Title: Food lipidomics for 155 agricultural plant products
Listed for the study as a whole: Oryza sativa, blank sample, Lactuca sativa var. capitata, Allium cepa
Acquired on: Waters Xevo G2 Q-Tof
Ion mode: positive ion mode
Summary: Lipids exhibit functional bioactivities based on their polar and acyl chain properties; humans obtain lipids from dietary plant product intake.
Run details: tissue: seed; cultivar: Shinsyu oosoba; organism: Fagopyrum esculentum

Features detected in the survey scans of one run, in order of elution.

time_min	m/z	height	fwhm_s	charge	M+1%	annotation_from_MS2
8.07	881.7137	4.0e3	5	-	-
8.09	844.7337	6.7e4	8	1	59	TG 50:4, C53H94O6 [M+NH4]+
8.09	944.8203	1.2e4	18	1	65
8.09	849.6949	6.2e3	7	1	48
8.09	880.7064	3.4e3	8	-	-
8.10	973.8630	2.4e3	6	-	-
8.10	865.6612	2.3e3	7	1	83
8.16	768.6964	1.9e3	10	1	45
8.18	875.7047	1.4e4	7	1	59
8.18	891.6776	5.8e3	7	-	-
8.18	986.8356	3.5e3	9	-	-
8.18	710.6345	2.1e3	8	1	48
8.21	870.7491	7.1e5	7	1	57	TG 52:5, C55H96O6 [M+NH4]+
8.21	911.7760	3.4e4	7	1	58	C57H103N2O6+
8.21	970.8349	7.5e3	7	1	54
8.21	941.7888	2.5e3	6	-	-
8.24	896.7656	8.2e5	10	1	59	TG 54:6, C57H98O6 [M+NH4]+
8.24	972.8536	8.4e3	10	1	49
8.24	794.7193	3.4e3	15	-	-
8.24	967.8102	2.7e3	11	-	-
8.24	966.8097	2.6e3	11	-	-
8.24	1013.8494	1.9e3	10	-	-
8.28	937.7919	3.2e4	8	1	75	C59H105N2O6+
8.28	896.6745	1.2e4	13	-	-
8.28	902.7289	9.3e3	9	1	25
8.28	832.7362	7.9e3	8	1	36
8.28	917.6961	6.1e3	8	1	60
8.28	924.7920	5.2e3	16	1	61
8.28	910.7761	5.1e3	15	-	-
8.31	858.7494	3.8e4	9	1	58	TG 51:4, C54H96O6 [M+NH4]+
8.34	820.7353	3.9e4	7	1	52	TG 48:2, C51H94O6 [M+NH4]+
8.34	682.6482	4.6e3	8	1	53
8.34	861.7670	3.0e3	14	-	-
8.37	884.7641	1.5e4	10	1	55	C56H102NO6+
8.37	708.6608	9.5e3	8	1	64
8.37	920.8196	8.5e3	8	1	82
8.37	923.7901	8.3e3	10	-	-
8.40	846.7502	1.9e5	10	1	60	TG 50:3, C53H96O6 [M+NH4]+
8.40	946.8366	1.4e4	12	1	64
8.40	888.7819	6.6e3	10	-	-
8.40	867.6730	4.1e3	8	-	-
8.44	808.7392	2.2e3	16	1	42
8.47	877.7262	1.2e4	12	-	-
8.47	988.8485	6.4e3	10	-	-
8.50	872.7668	3.3e6	8	1	59
8.50	913.7932	7.8e4	8	1	61
8.50	874.1122	3.9e4	10	-	-
8.50	873.1441	3.5e4	8	-	-
8.50	1002.8696	5.1e3	8	-	-
8.50	916.8021	3.7e3	10	-	-
8.54	872.5757	8.7e3	8	3	181
8.54	974.8693	4.6e3	12	-	-
8.57	898.7818	2.8e6	9	1	61	TG 54:5, C57H100O6 [M+NH4]+
8.57	939.8078	6.6e4	11	1	67	C59H107N2O6+
8.57	899.1126	1.7e4	7	-	-
8.57	899.9294	1.4e4	11	-	-
8.57	834.7513	1.0e4	9	1	66
8.57	1014.8658	5.9e3	11	-	-
8.57	990.6557	2.5e3	11	-	-
8.57	954.8349	2.4e3	11	1	39
8.61	968.8161	4.1e3	11	1	74
8.61	1028.8807	3.1e3	9	-	-
8.61	796.7345	2.1e3	13	1	62
8.61	999.8602	1.9e3	15	-	-
8.65	860.7667	5.4e4	8	1	59	TG 51:3, C54H98O6 [M+NH4]+
8.65	919.7098	3.9e3	8	1	72
8.65	905.7412	2.2e3	15	-	-
8.65	1015.8857	2.0e3	14	-	-
8.68	924.7978	1.6e5	10	1	65	C59H106NO6+
8.68	822.7525	2.7e4	6	1	59	TG 48:1, C51H96O6 [M+NH4]+
8.68	966.8342	5.7e3	8	-	-
8.68	419.3109	2.3e3	15	-	-
8.71	886.7831	4.4e4	8	1	61	TG 53:4, C56H100O6 [M+NH4]+
8.71	972.8498	5.3e3	22	-	-
8.75	853.7232	1.2e4	8	-	-
8.78	848.7662	1.5e6	9	1	56	TG 50:2, C53H98O6 [M+NH4]+
8.78	889.7938	4.2e4	11	1	64	C55H105N2O6+
8.78	912.7965	6.1e3	11	-	-
8.78	964.8500	4.7e3	11	-	-
8.81	879.7299	3.8e3	13	-	-
8.81	880.7394	3.7e3	9	-	-
8.81	948.8430	3.4e3	21	1	79
8.81	1005.8825	3.3e3	7	-	-
8.85	874.7825	4.2e6	9	1	60
8.85	915.8098	8.0e4	9	1	61	C57H107N2O6+
8.85	990.8651	7.0e3	11	1	63
8.89	601.5193	2.7e3	13	-	-
8.92	900.7981	3.6e6	8	1	63
8.92	941.8245	7.6e4	10	1	66
8.92	901.1271	2.0e4	8	-	-
8.92	836.7684	5.7e3	13	1	52
8.92	1016.8803	5.1e3	13	1	85
8.92	1030.8983	4.2e3	8	1	79
8.92	989.6713	4.2e3	8	-	-
8.96	905.7518	4.1e3	8	-	-
8.96	1000.8784	3.4e3	13	-	-
8.96	905.8018	3.1e3	17	-	-
8.96	921.7274	2.8e3	8	-	-
8.99	862.7825	4.0e4	8	1	59
9.03	926.8141	1.0e6	9	1	64	TG 56:5, C59H104O6 [M+NH4]+
9.03	967.8404	3.2e4	11	1	78
9.03	948.7489	2.3e3	9	-	-
9.03	927.9856	2.2e3	15	-	-
9.03	1043.9040	2.2e3	9	-	-
9.06	888.7984	6.7e4	8	1	59	TG 53:3, C56H102O6 [M+NH4]+
9.06	931.7671	1.1e4	6	-	-
9.06	975.8695	3.0e3	19	-	-
9.06	933.7747	2.2e3	6	-	-
9.10	824.7665	5.4e3	8	1	56
9.10	871.7117	3.7e3	6	-	-
9.10	865.7976	2.6e3	13	-	-
9.13	850.7822	1.0e6	8	1	56
9.13	891.8104	3.1e4	8	-	-
9.13	914.8123	1.7e4	8	1	57
9.13	952.8289	9.9e3	8	1	60
9.17	877.0250	5.6e3	10	-	-
9.17	577.5170	3.3e3	10	-	-
9.17	882.7563	3.2e3	8	-	-
9.17	1007.8861	2.0e3	19	-	-
9.20	876.7984	3.1e6	8	1	59	TG 52:2, C55H102O6 [M+NH4]+
9.20	917.8256	6.2e4	8	1	66	C57H109N2O6+
9.20	992.8777	6.4e3	11	1	75
9.20	947.8393	3.2e3	13	-	-
9.20	967.6725	3.0e3	6	-	-
9.20	878.0097	2.8e3	11	-	-
9.20	1006.9019	2.7e3	8	-	-
9.20	965.6679	2.2e3	8	-	-
9.27	902.8146	3.4e6	9	1	63	TG 54:3, C57H104O6 [M+NH4]+
9.27	943.8414	6.7e4	11	1	69	C59H111N2O6+
9.27	903.7053	4.9e4	7	1	50
9.27	1018.8971	5.1e3	13	1	70
9.27	993.6870	4.6e3	9	1	44
9.27	603.5348	4.1e3	9	1	33
9.27	904.0578	3.6e3	13	-	-
9.27	1032.9088	3.4e3	17	-	-
9.31	692.6325	1.7e4	11	1	49
9.31	902.9004	1.5e4	9	-	-
9.31	976.8801	2.4e3	17	-	-
9.34	907.7673	3.9e3	15	1	76
9.38	928.8306	1.4e6	10	1	62	TG 56:4, C59H106O6 [M+NH4]+
9.38	969.8572	3.9e4	12	1	69	C61H113N2O6+
9.38	864.8001	1.1e4	10	1	55
9.38	930.1725	2.7e3	8	-	-
9.38	1019.7098	2.0e3	8	1	42
9.41	929.7183	1.1e4	15	-	-
9.41	928.6173	4.3e3	15	-	-
9.41	1044.9153	3.6e3	15	1	65
9.41	999.8723	3.1e3	15	-	-
9.41	998.8724	2.8e3	15	-	-
9.41	1058.9350	2.1e3	15	1	79
9.45	890.8152	4.8e4	10	1	61	TG 53:2, C56H104O6 [M+NH4]+
9.48	954.8454	8.0e4	18	1	68	TG 58:5, C61H108O6 [M+NH4]+
9.48	933.7825	1.1e4	12	1	68
9.48	949.7620	4.8e3	12	1	71
9.48	996.8766	2.7e3	16	-	-
9.51	680.6310	1.8e4	8	1	44
9.51	383.3674	3.2e3	8	-	-
9.51	876.8023	2.4e3	14	-	-	C55H106NO6+
9.51	959.7993	2.1e3	12	1	76
9.55	916.8288	2.6e4	10	1	62	TG 55:3, C58H106O6 [M+NH4]+
9.58	251.1863	2.2e3	103	-	-
9.58	392.2870	2.0e3	24	-	-
9.61	919.8416	1.3e4	10	1	61
9.61	720.6648	6.8e3	7	1	35
9.61	980.8639	2.6e3	19	1	68
9.64	878.8135	2.7e5	8	1	62	TG 52:1, C55H104O6 [M+NH4]+
9.64	909.7890	6.4e3	12	1	73
9.64	925.7612	2.2e3	16	-	-
9.68	904.8292	1.1e6	10	1	60	TG 54:2, C57H106O6 [M+NH4]+
9.68	694.6470	7.5e4	8	1	53
9.68	945.8560	3.1e4	10	1	66
9.68	397.3823	1.5e4	8	1	38
9.68	975.8629	3.0e3	12	1	51
9.71	942.8451	1.3e4	8	1	73
9.71	1020.9123	3.6e3	12	-	-
9.71	904.9725	2.5e3	12	-	-
9.75	930.8455	1.1e6	12	1	63
9.75	971.8725	3.2e4	14	1	66	C61H115N2O6+
9.75	931.7087	7.2e3	12	-	-
9.75	932.0091	2.3e3	12	-	-
9.75	1061.9505	2.1e3	14	1	20
9.78	931.5198	2.1e3	12	-	-
9.78	1004.8984	2.0e3	14	-	-
9.82	951.7676	3.7e3	19	-	-
9.82	1046.9312	3.3e3	15	-	-
9.82	1000.8845	3.2e3	14	1	90
9.82	395.3669	2.2e3	10	-	-
9.82	931.6450	2.1e3	10	-	-
9.85	935.8008	1.1e4	15	1	59
9.85	930.7461	9.3e3	14	-	-
9.87	951.7794	4.8e3	16	-	-
9.87	409.3842	2.7e3	10	1	39
9.90	968.8631	5.7e3	6	-	-
9.90	892.8374	4.7e3	10	1	64
9.95	957.0191	2.2e3	9	-	-
9.99	956.8610	5.3e5	9	1	66	TG 58:4, C61H110O6 [M+NH4]+
9.99	997.8867	2.0e4	9	1	80	C63H117N2O6+
9.99	961.8162	1.6e4	10	1	54
9.99	977.7911	4.9e3	10	1	68
9.99	682.6452	3.5e3	11	-	-
9.99	1072.9442	2.9e3	10	-	-
9.99	1026.9030	2.5e3	14	-	-
9.99	383.3660	2.1e3	9	-	-
10.02	918.8433	1.1e4	14	1	69	TG 55:2, C58H108O6 [M+NH4]+
10.08	944.8617	3.2e4	7	1	64	TG 57:3, C60H110O6 [M+NH4]+
10.08	911.8015	3.1e3	10	-	-
10.11	912.8014	3.5e3	8	-	-
10.15	906.8460	2.0e5	8	1	65	TG 54:1, C57H108O6 [M+NH4]+
10.15	982.8765	5.3e4	8	1	75	TG 60:5, C63H112O6 [M+NH4]+
10.15	696.6641	2.3e4	10	1	55	C47H86NO2+
10.15	397.3819	2.1e4	8	1	30
10.15	670.6482	8.1e3	6	-	-
10.18	939.8201	2.3e3	8	-	-
10.18	948.8604	2.2e3	16	-	-
10.22	932.8592	5.7e5	12	1	64	TG 56:2, C59H110O6 [M+NH4]+
10.22	970.8728	3.7e4	15	1	74	TG 59:4, C62H112O6 [M+NH4]+
10.22	973.8846	2.2e4	14	1	68	C61H117N2O6+
10.22	937.8142	9.9e3	14	-	-
10.22	1002.8911	3.0e3	10	1	88
10.25	953.7878	4.6e3	10	1	67
10.25	1048.9416	2.4e3	10	-	-
10.31	1074.9402	2.1e3	15	-	-
10.34	958.8739	6.2e5	9	1	69	TG 58:3, C61H112O6 [M+NH4]+
10.34	999.9006	1.7e4	10	1	80	C63H119N2O6+
10.34	1074.9609	3.4e3	10	1	61
10.34	1029.9157	2.6e3	10	1	46
10.37	963.8307	1.3e4	10	1	67
10.37	979.8000	4.9e3	12	1	69
10.37	958.7179	2.9e3	10	-	-
10.40	920.8597	5.9e3	8	1	62
10.45	1025.9163	1.3e4	13	1	85	C65H121N2O6+
10.48	984.8923	3.3e5	8	1	69	TG 60:4, C63H114O6 [M+NH4]+
10.48	1012.9214	3.9e3	9	-	-
10.51	946.8763	2.2e4	12	1	63	TG 57:2, C60H112O6 [M+NH4]+
10.51	989.8499	1.2e4	10	1	68
10.51	984.7860	4.0e3	8	-	-
10.51	1006.8266	3.2e3	10	-	-
10.51	998.9051	3.1e3	9	-	-
10.51	392.2915	2.0e3	15	-	-
10.57	1013.9171	3.0e3	10	1	75
10.59	972.8913	5.4e4	8	1	71	TG 59:3, C62H114O6 [M+NH4]+
10.59	1014.9194	3.0e3	12	1	35
10.64	934.8728	1.4e5	7	1	68
10.64	939.8303	5.7e3	7	-	-
10.66	1010.9005	2.6e3	7	1	58
10.70	960.8864	4.3e5	9	1	67	C61H118NO6+
10.70	1001.9125	1.6e4	12	1	74	C63H121N2O6+
10.70	981.8128	4.4e3	11	1	63
10.70	1030.9252	3.1e3	15	1	70
10.70	1077.9668	2.7e3	8	1	25
10.70	1076.9755	2.4e3	10	-	-
10.73	965.8437	1.3e4	10	1	59
10.73	998.8989	1.1e4	8	1	69
10.76	170.1290	2.7e3	72	-	-
10.84	986.9035	3.4e5	7	1	69	TG 60:3, C63H116O6 [M+NH4]+
10.84	1027.9285	1.2e4	9	1	78
10.87	991.8614	1.1e4	9	1	65
10.87	1007.8307	4.6e3	10	1	61
10.91	147.9301	2.0e3	20	-	-
10.93	948.8909	1.3e4	7	1	56	C60H118NO6+
10.95	979.8620	2.9e3	7	-	-
10.96	974.9056	3.5e4	8	1	64	TG 59:2, C62H116O6 [M+NH4]+
10.96	1015.9332	4.3e3	12	1	61
10.99	1012.9210	1.9e4	6	1	65	C65H122NO6+
11.07	279.1585	2.2e3	7	-	-
11.10	1000.9207	1.3e4	8	1	73	C64H122NO6+
11.16	967.8585	5.5e3	6	1	57
11.16	1003.9273	4.3e3	7	1	82
11.16	983.8284	2.1e3	9	1	67
11.19	962.9056	6.9e4	8	1	65	TG 58:1, C61H116O6 [M+NH4]+
11.20	1002.9377	2.5e3	12	-	-
11.23	988.9208	1.7e5	8	1	72	TG 60:2, C63H118O6 [M+NH4]+
11.25	993.8784	9.0e3	12	1	80
11.27	1029.9474	1.0e4	9	1	85
11.27	1009.8531	3.4e3	11	1	94
11.29	1058.9506	1.9e3	4	-	-
11.39	1014.9400	1.6e4	9	1	76	TG 62:3, C65H120O6 [M+NH4]+
11.39	279.1593	2.3e3	19	-	-
11.43	251.1865	1.9e3	36	-	-
11.46	976.9186	3.1e3	4	-	-
11.48	976.9250	3.4e3	7	-	-
11.48	427.3772	2.0e3	54	-	-
11.49	977.9267	2.4e3	7	-	-
11.55	1002.9395	8.0e3	7	1	69
11.57	1004.9458	2.1e3	9	-	-
11.58	392.2867	3.3e3	50	-	-
11.58	149.0239	2.3e3	61	-	-
11.60	149.9315	2.6e3	38	-	-
11.65	419.3146	4.9e3	30	-	-
11.69	147.9319	2.6e3	62	-	-
11.76	251.1857	2.8e3	2	-	-
11.77	279.1601	2.4e3	17	-	-
11.77	392.2871	2.6e3	8	-	-
11.79	991.9447	5.4e3	8	-	-
11.81	990.9388	7.4e3	7	-	-
11.81	992.9389	2.2e3	2	-	-
11.86	1018.9632	2.3e3	7	1	28
11.87	1016.9545	8.6e3	10	-	-
11.89	1017.9592	6.7e3	9	-	-
11.89	149.0237	2.4e3	32	-	-
11.89	251.1843	2.1e3	6	-	-
11.96	392.2867	3.3e3	37	1	14
11.98	251.1876	2.0e3	2	-	-
12.00	420.3153	2.0e3	4	-	-
12.07	147.9300	2.2e3	3	-	-
12.15	427.3782	2.1e3	17	-	-
12.18	228.1965	3.0e3	84	-	-
12.18	279.1587	2.2e3	16	-	-
12.30	251.1849	2.2e3	18	-	-
12.30	420.3212	2.1e3	2	-	-
12.34	391.2832	9.9e3	183	-	-
12.39	279.1597	2.2e3	13	-	-
12.40	251.1838	2.2e3	2	-	-
12.41	427.3807	2.0e3	1	-	-
12.44	170.1291	3.4e3	79	-	-
12.44	121.1231	3.2e3	15	-	-
12.45	228.1957	2.2e3	3	-	-
12.47	419.3148	5.2e3	44	1	29
12.48	251.1870	2.0e3	4	-	-
12.52	392.2874	2.8e3	17	-	-
12.53	427.3768	2.4e3	8	-	-
12.61	228.1961	2.4e3	12	-	-
12.61	279.1585	2.1e3	11	-	-
12.71	228.1971	2.1e3	8	-	-
12.73	149.9316	2.4e3	68	-	-
12.86	495.8273	2.5e3	2	-	-
12.86	541.8730	7.4e3	2	-	-
12.86	527.8579	5.4e3	2	1	25
12.86	170.1296	2.5e3	15	-	-
12.88	555.8784	2.9e3	2	-	-
12.90	569.9023	2.2e3	1	-	-
13.02	227.1287	2.7e3	7	-	-
13.21	144.9832	1.3e4	38	-	-
13.22	227.1284	2.8e3	13	-	-
13.29	103.9569	1.9e3	16	-	-
13.30	146.9813	5.8e3	39	-	-
13.35	149.9320	2.1e3	38	-	-
13.48	227.1296	2.5e3	3	-	-
13.62	149.9299	1.9e3	8	-	-
13.63	227.1287	3.0e3	46	-	-
13.69	211.1338	2.2e3	6	-	-
13.72	183.1026	1.9e3	32	-	-
13.74	229.1420	2.0e3	7	-	-
13.79	227.1256	2.7e3	3	-	-
14.25	211.1340	2.5e3	32	-	-
14.37	211.1348	1.9e3	6	-	-
14.43	211.1318	2.3e3	3	-	-
